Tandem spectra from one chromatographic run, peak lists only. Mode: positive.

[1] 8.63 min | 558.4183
175.110 / 53.5, 188.910 / 48.9, 207.101 / 53.5, 208.985 / 48.9, 247.092 / 51.2, 253.208 / 51.2, 261.109 / 88.4, 265.243 / 55.8, 287.007 / 44.2, 291.213 / 53.5, 295.175 / 48.9, 311.865 / 48.9, 337.100 / 41.9, 395.375 / 55.8, 474.989 / 58.1, 496.392 / 51.2, 525.425 / 41.9, 556.453 / 100.0

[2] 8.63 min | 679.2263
105.071 / 10.2, 227.197 / 21.5, 283.142 / 8.7, 283.266 / 10.2, 290.226 / 11.3, 323.141 / 10.2, 337.101 / 91.7, 338.102 / 26.4, 339.109 / 9.8, 365.131 / 100.0, 365.238 / 16.6, 366.139 / 48.7, 373.259 / 8.7, 457.373 / 9.1, 483.210 / 8.7, 675.481 / 8.7, 677.461 / 21.9, 677.549 / 14.3

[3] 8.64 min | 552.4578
133.084 / 19.2, 177.111 / 13.1, 209.132 / 4.8, 221.137 / 6.9, 231.193 / 4.8, 253.289 / 8.7, 265.163 / 10.5, 272.699 / 5.1, 283.171 / 26.3, 284.177 / 8.9, 298.319 / 5.9, 341.336 / 16.4, 366.126 / 5.1, 385.361 / 8.5, 386.378 / 6.1, 509.406 / 6.9, 535.454 / 100.0, 536.458 / 31.1

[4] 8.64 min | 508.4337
133.084 / 8.3, 177.110 / 8.7, 195.120 / 2.3, 197.229 / 2.4, 221.140 / 3.2, 239.146 / 24.3, 240.149 / 3.5, 267.166 / 2.3, 286.714 / 2.1, 341.339 / 7.1, 342.356 / 2.4, 361.242 / 2.2, 447.403 / 3.3, 489.348 / 2.0, 491.428 / 100.0, 492.430 / 36.6, 493.437 / 8.4

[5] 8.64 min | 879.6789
123.111 / 6.4, 344.250 / 8.3, 365.133 / 12.6, 430.373 / 6.1, 451.351 / 100.0, 452.358 / 35.8, 455.195 / 6.1, 465.348 / 6.4, 467.381 / 6.4, 469.361 / 52.4, 470.361 / 16.8, 533.380 / 12.8, 535.406 / 8.8, 541.349 / 7.0, 671.432 / 6.4, 876.613 / 9.6, 876.747 / 6.4, 877.593 / 7.0

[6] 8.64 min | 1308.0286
207.095 / 3.4, 271.074 / 3.8, 332.692 / 3.8, 365.136 / 5.1, 409.920 / 3.4, 429.369 / 8.6, 430.372 / 5.1, 451.352 / 100.0, 452.354 / 39.9, 453.352 / 3.5, 455.093 / 3.4, 469.363 / 30.4, 470.366 / 9.0, 471.371 / 5.6, 879.484 / 3.6, 879.718 / 72.1, 880.721 / 60.9, 881.724 / 21.2

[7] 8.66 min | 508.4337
121.097 / 3.3, 123.116 / 3.7, 133.085 / 24.2, 134.091 / 3.8, 141.171 / 4.8, 142.163 / 3.3, 177.111 / 5.6, 195.119 / 3.8, 221.139 / 7.2, 239.147 / 28.6, 253.283 / 11.6, 337.111 / 3.5, 341.342 / 5.6, 386.357 / 3.7, 447.404 / 4.1, 491.428 / 100.0, 492.431 / 45.0, 493.435 / 6.0

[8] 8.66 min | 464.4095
117.091 / 3.2, 133.084 / 12.5, 151.095 / 4.4, 177.111 / 7.1, 195.120 / 23.0, 196.122 / 3.4, 211.244 / 6.5, 251.182 / 2.8, 254.288 / 2.9, 255.264 / 4.6, 297.312 / 3.0, 327.142 / 2.8, 341.339 / 5.3, 385.362 / 3.3, 403.377 / 3.9, 447.401 / 100.0, 448.404 / 31.6, 449.408 / 8.2

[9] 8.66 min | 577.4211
115.112 / 25.8, 117.089 / 11.1, 173.150 / 17.3, 174.154 / 14.4, 227.200 / 11.1, 231.196 / 16.3, 233.177 / 22.9, 261.105 / 17.0, 269.723 / 18.0, 319.190 / 12.1, 337.103 / 34.0, 365.133 / 16.7, 394.807 / 12.7, 568.934 / 100.0, 569.437 / 32.4, 569.932 / 25.8, 570.443 / 26.5, 571.913 / 19.0

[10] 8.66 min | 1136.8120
97.103 / 74.1, 115.110 / 100.0, 130.074 / 96.3, 165.969 / 85.2, 199.128 / 77.8, 209.135 / 85.2, 245.221 / 81.5, 261.128 / 81.5, 338.238 / 85.2, 405.326 / 100.0, 492.370 / 77.8, 581.415 / 85.2, 587.804 / 85.2, 615.412 / 77.8, 689.447 / 85.2, 693.386 / 81.5, 826.986 / 77.8, 1059.526 / 85.2

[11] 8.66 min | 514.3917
105.032 / 82.3, 109.098 / 30.4, 143.014 / 27.8, 147.113 / 36.7, 165.128 / 26.6, 169.052 / 30.4, 177.090 / 100.0, 191.185 / 27.8, 215.161 / 26.6, 221.157 / 29.1, 241.222 / 32.9, 369.222 / 29.1, 422.882 / 30.4, 431.318 / 31.6, 471.382 / 38.0, 476.367 / 40.5, 511.364 / 29.1, 512.411 / 27.8

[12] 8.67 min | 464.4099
89.064 / 2.1, 117.066 / 2.1, 133.084 / 13.9, 134.088 / 4.2, 151.091 / 7.5, 177.110 / 5.0, 195.121 / 32.1, 196.125 / 2.5, 197.228 / 2.5, 253.289 / 2.3, 255.265 / 3.0, 313.309 / 5.6, 341.340 / 5.3, 385.375 / 2.3, 447.402 / 100.0, 448.106 / 2.2, 448.405 / 22.7, 449.410 / 3.4

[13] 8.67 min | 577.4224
115.109 / 25.3, 117.089 / 17.7, 173.152 / 32.3, 174.162 / 10.3, 175.130 / 10.9, 231.196 / 15.0, 243.175 / 8.7, 261.107 / 10.0, 269.716 / 12.5, 327.760 / 8.9, 337.104 / 21.6, 347.277 / 9.5, 568.933 / 84.5, 569.435 / 100.0, 569.935 / 25.9, 570.435 / 15.7, 571.410 / 11.1, 571.913 / 30.1

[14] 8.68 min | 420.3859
107.068 / 4.7, 111.039 / 4.3, 121.034 / 5.1, 125.132 / 4.5, 133.083 / 26.8, 149.133 / 4.7, 151.094 / 100.0, 152.101 / 4.9, 155.179 / 7.9, 169.200 / 4.5, 171.134 / 4.5, 175.100 / 5.1, 175.152 / 4.7, 258.229 / 4.7, 341.340 / 11.2, 403.376 / 77.9, 403.833 / 5.9, 404.383 / 25.4

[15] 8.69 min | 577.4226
115.111 / 11.1, 117.091 / 7.2, 173.152 / 31.5, 174.156 / 6.7, 231.194 / 12.9, 233.173 / 7.1, 269.719 / 10.7, 298.739 / 7.4, 301.215 / 5.7, 327.758 / 6.4, 337.103 / 9.9, 356.779 / 6.3, 568.933 / 100.0, 569.436 / 52.7, 569.937 / 15.7, 570.436 / 7.4, 571.412 / 16.3, 571.910 / 11.7

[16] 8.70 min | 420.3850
107.067 / 8.2, 111.119 / 10.0, 121.097 / 9.3, 133.085 / 41.3, 135.113 / 7.8, 151.095 / 69.5, 171.132 / 8.6, 183.214 / 8.9, 203.135 / 9.3, 254.114 / 8.9, 338.114 / 8.2, 341.335 / 9.7, 365.133 / 7.8, 402.222 / 8.2, 403.375 / 100.0, 404.380 / 32.3, 405.317 / 7.8, 405.369 / 8.6

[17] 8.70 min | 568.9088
115.111 / 52.9, 117.090 / 31.0, 173.150 / 100.0, 174.153 / 23.5, 231.196 / 41.2, 233.175 / 39.0, 234.176 / 23.0, 241.196 / 48.7, 269.717 / 54.0, 270.213 / 33.7, 289.237 / 35.8, 298.742 / 24.6, 299.241 / 38.0, 327.757 / 30.5, 328.265 / 35.3, 347.275 / 58.8, 356.779 / 24.1, 560.405 / 22.5

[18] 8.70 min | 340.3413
105.032 / 26.0, 153.038 / 31.2, 163.073 / 90.9, 337.205 / 26.0, 338.103 / 100.0, 338.286 / 29.9

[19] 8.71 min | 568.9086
115.111 / 19.7, 117.088 / 28.6, 173.151 / 100.0, 175.131 / 34.3, 214.154 / 29.8, 231.195 / 49.6, 233.173 / 31.9, 243.174 / 21.8, 269.719 / 82.3, 270.223 / 48.8, 272.193 / 18.1, 289.237 / 34.3, 298.742 / 25.8, 299.238 / 30.2, 301.219 / 20.1, 309.223 / 21.0, 356.777 / 22.2, 405.319 / 36.3

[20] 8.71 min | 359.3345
89.058 / 3.7, 105.032 / 20.3, 106.039 / 3.9, 107.069 / 5.0, 135.000 / 4.1, 135.081 / 3.2, 163.074 / 100.0, 164.076 / 11.0, 165.076 / 3.7, 204.082 / 3.9, 233.072 / 4.1, 315.185 / 3.4

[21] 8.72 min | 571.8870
115.110 / 74.2, 117.088 / 57.7, 173.152 / 100.0, 214.152 / 48.9, 231.195 / 84.6, 233.173 / 61.1, 243.175 / 23.5, 269.720 / 20.0, 270.223 / 37.7, 272.196 / 28.1, 298.742 / 21.9, 301.215 / 25.0, 327.766 / 24.6, 337.100 / 33.5, 365.140 / 23.5, 568.932 / 45.4, 569.432 / 81.5, 569.938 / 38.5

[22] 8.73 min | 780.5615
115.109 / 17.7, 117.089 / 13.0, 175.136 / 11.2, 232.205 / 11.6, 233.166 / 12.1, 298.732 / 11.2, 326.858 / 11.6, 337.102 / 36.3, 338.108 / 12.6, 347.279 / 10.7, 360.188 / 19.1, 365.135 / 100.0, 366.138 / 24.2, 371.241 / 12.1, 479.398 / 11.6, 507.425 / 11.2, 603.442 / 13.5, 778.537 / 14.0

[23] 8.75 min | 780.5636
115.111 / 18.4, 116.117 / 9.2, 173.153 / 17.2, 231.197 / 12.6, 233.178 / 10.6, 243.090 / 9.8, 337.106 / 36.2, 338.109 / 9.5, 365.134 / 100.0, 366.137 / 27.9, 427.279 / 9.2, 441.286 / 10.3, 465.365 / 17.2, 772.097 / 8.9, 777.455 / 10.6, 777.541 / 10.3, 778.542 / 8.9, 778.644 / 9.8

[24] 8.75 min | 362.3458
105.032 / 50.8, 106.035 / 13.1, 118.094 / 9.4, 129.052 / 7.4, 135.100 / 11.8, 136.104 / 8.1, 137.108 / 8.8, 163.073 / 100.0, 164.077 / 56.9, 165.074 / 6.7, 223.127 / 7.4, 229.170 / 8.8, 243.095 / 7.1, 321.115 / 12.5, 323.109 / 6.7, 344.151 / 7.1, 345.330 / 13.8, 360.367 / 7.1

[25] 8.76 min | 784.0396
115.108 / 11.4, 117.093 / 13.4, 173.151 / 34.1, 185.131 / 10.7, 214.155 / 17.1, 298.737 / 16.1, 337.106 / 12.0, 365.132 / 100.0, 366.140 / 30.4, 387.305 / 10.0, 388.264 / 13.4, 654.511 / 10.4, 775.061 / 11.7, 780.476 / 11.0, 780.597 / 12.7, 781.089 / 54.2, 781.596 / 15.1, 782.086 / 11.4

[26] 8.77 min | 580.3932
115.111 / 28.7, 117.090 / 20.8, 173.152 / 100.0, 174.156 / 16.8, 175.132 / 37.9, 185.133 / 20.5, 214.153 / 42.4, 231.195 / 49.5, 233.173 / 33.2, 243.172 / 28.7, 244.176 / 14.0, 272.195 / 20.0, 289.234 / 49.0, 291.214 / 14.0, 298.737 / 21.6, 347.275 / 21.1, 569.433 / 14.7, 571.413 / 21.1

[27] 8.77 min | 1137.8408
115.109 / 45.9, 117.092 / 36.1, 125.063 / 34.7, 131.104 / 33.3, 159.136 / 34.7, 173.152 / 100.0, 174.109 / 34.7, 231.197 / 100.0, 232.193 / 57.0, 267.118 / 33.3, 289.239 / 48.6, 347.280 / 43.0, 367.230 / 40.3, 402.950 / 43.0, 1119.812 / 59.7, 1134.291 / 37.5, 1134.869 / 36.1, 1135.847 / 51.4

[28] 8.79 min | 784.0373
112.080 / 2.9, 115.110 / 5.0, 117.089 / 7.0, 173.154 / 7.4, 214.156 / 3.9, 231.188 / 4.0, 337.104 / 11.3, 338.106 / 5.6, 365.031 / 3.2, 365.132 / 100.0, 366.136 / 30.8, 381.101 / 3.9, 429.292 / 3.0, 780.593 / 21.2, 781.092 / 49.9, 781.268 / 3.7, 781.590 / 29.7, 782.091 / 15.5

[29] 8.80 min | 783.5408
115.074 / 5.1, 115.110 / 10.7, 173.154 / 13.3, 175.134 / 4.8, 233.170 / 6.1, 269.715 / 5.6, 337.104 / 21.1, 338.106 / 5.4, 365.134 / 100.0, 366.137 / 24.6, 381.101 / 6.1, 467.377 / 5.7, 471.304 / 5.1, 772.578 / 6.3, 773.081 / 7.1, 780.595 / 47.3, 781.095 / 55.4, 781.594 / 38.8

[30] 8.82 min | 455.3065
129.054 / 4.4, 141.110 / 7.2, 143.073 / 5.1, 157.005 / 5.1, 175.014 / 100.0, 176.019 / 12.8, 177.020 / 5.9, 193.025 / 12.6, 243.155 / 5.5, 295.080 / 4.4, 295.296 / 4.2, 297.311 / 4.8, 317.179 / 4.2, 399.363 / 4.2, 399.732 / 4.8, 407.043 / 4.4, 435.348 / 4.4, 437.361 / 4.6

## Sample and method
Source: Homo sapiens
MS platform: maXis
Material: skin swab
Dataset: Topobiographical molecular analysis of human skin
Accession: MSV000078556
